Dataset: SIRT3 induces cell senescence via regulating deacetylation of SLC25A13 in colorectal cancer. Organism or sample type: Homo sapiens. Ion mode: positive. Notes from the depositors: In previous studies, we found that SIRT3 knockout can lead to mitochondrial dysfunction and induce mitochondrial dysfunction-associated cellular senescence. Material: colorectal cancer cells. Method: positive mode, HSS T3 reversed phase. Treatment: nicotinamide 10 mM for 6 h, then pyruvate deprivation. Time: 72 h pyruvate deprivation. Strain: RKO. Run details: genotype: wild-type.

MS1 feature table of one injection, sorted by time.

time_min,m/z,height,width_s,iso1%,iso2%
12.20,131.533,4.4e6,17,-,-
12.20,834.596,3.1e6,18,40,-
12.20,766.533,2.6e6,23,-,-
12.20,678.503,1.5e6,31,53,-
12.20,770.561,1.1e6,19,69,-
12.20,312.324,8.9e5,10,-,-
12.20,99.512,7.4e5,16,-,-
12.20,425.372,6.5e5,4,-,-
12.20,673.525,6.0e5,58,-,-
12.20,414.429,5.3e5,6,-,-
12.20,758.058,4.7e5,9,-,-
12.20,87.175,4.7e5,16,-,-
12.20,771.066,4.4e5,5,-,-
12.20,688.487,4.2e5,16,-,-
12.20,647.509,3.5e5,11,-,-
12.20,151.122,3.4e5,10,-,-
12.21,744.586,5.2e6,20,50,-
12.21,704.519,4.9e6,21,45,-
12.21,345.263,4.8e6,30,-,-
12.21,343.284,4.4e6,15,11,-
12.21,746.601,4.3e6,30,46,-
12.21,342.276,2.9e6,15,37,-
12.21,352.289,2.0e6,16,51,-
12.21,764.518,1.8e6,22,46,-
12.21,270.278,1.3e6,9,-,-
12.21,820.616,1.2e6,20,-,-
12.21,357.801,1.1e6,16,-,-
12.21,346.256,9.3e5,39,-,-
12.21,457.348,7.5e5,20,-,-
12.21,84.396,7.4e5,21,-,-
12.21,87.397,7.3e5,20,-,-
12.21,811.662,7.2e5,11,-,-
12.21,778.568,7.1e5,9,-,-
12.21,158.985,6.2e5,12,-,-
12.21,87.511,6.1e5,18,-,-
12.21,813.678,5.1e5,14,-,-
12.21,79.839,4.7e5,24,-,-
12.21,729.520,4.6e5,16,-,-
12.21,338.274,4.5e5,21,-,-
12.21,336.778,3.8e5,9,-,-
12.21,799.599,3.6e5,17,-,-
12.21,82.951,3.3e5,9,-,-
12.23,175.122,3.7e6,66,-,-
12.23,751.542,3.5e6,16,72,-
12.23,509.341,3.3e6,16,22,-
12.23,462.295,2.9e6,6,34,-
12.23,279.230,2.3e6,3,-,-
12.23,242.153,2.0e6,3,-,-
12.23,512.501,1.4e6,4,-,-
12.23,691.543,1.1e6,16,-,-
12.23,743.537,9.0e5,21,-,-
12.23,256.226,7.6e5,5,-,-
12.23,351.783,7.6e5,4,-,-
12.23,112.519,7.1e5,3,-,-
12.23,272.221,7.0e5,5,-,-
12.23,737.576,6.4e5,19,-,-
12.23,408.366,6.3e5,8,-,-
12.23,254.210,5.1e5,5,-,-
12.23,764.593,4.1e5,9,-,-
12.23,772.073,3.9e5,13,-,-
12.23,84.731,3.9e5,9,-,-
12.23,206.020,3.4e5,5,-,-
12.24,174.127,2.6e6,4,-,-
12.24,738.503,1.1e6,19,-,-
12.24,812.606,8.0e5,22,-,-
12.24,452.393,6.6e5,10,-,-
12.26,716.519,2.0e6,19,51,-
12.26,767.537,1.3e6,22,-,-
12.26,303.230,1.1e6,5,-,-
12.26,702.536,7.3e5,16,-,-
12.26,774.535,6.1e5,16,-,-
12.26,748.610,5.1e5,20,-,-
12.26,406.336,5.0e5,11,-,-
12.26,140.027,4.6e5,13,-,-
12.26,791.537,4.5e5,15,-,-
12.26,730.569,4.4e5,23,-,-
12.26,771.603,4.4e5,28,-,-
12.26,280.771,4.3e5,5,-,-
12.26,577.516,4.0e5,8,-,-
12.26,705.555,3.9e5,3,-,-
12.26,860.610,3.3e5,9,-,-
12.26,82.951,3.1e5,5,-,-
12.27,570.353,3.7e6,8,31,-
12.27,341.242,1.9e6,3,-,-
12.27,242.247,1.4e6,9,-,-
12.27,192.083,1.1e6,5,-,-
12.27,176.126,5.8e5,26,-,-
12.27,862.623,3.6e5,10,-,-
12.27,690.563,3.4e5,8,-,-
12.27,114.016,3.3e5,9,-,-
12.27,95.060,3.3e5,4,-,-
12.27,112.050,3.3e5,16,-,-
12.29,244.226,2.5e6,3,-,-
12.29,136.021,2.2e6,35,-,-
12.29,198.184,1.6e6,5,-,-
12.29,208.169,1.3e6,5,-,-
12.29,271.225,1.1e6,4,-,-
12.29,95.086,8.8e5,6,-,-
12.29,173.132,7.4e5,5,-,-
12.29,193.158,6.6e5,5,-,-
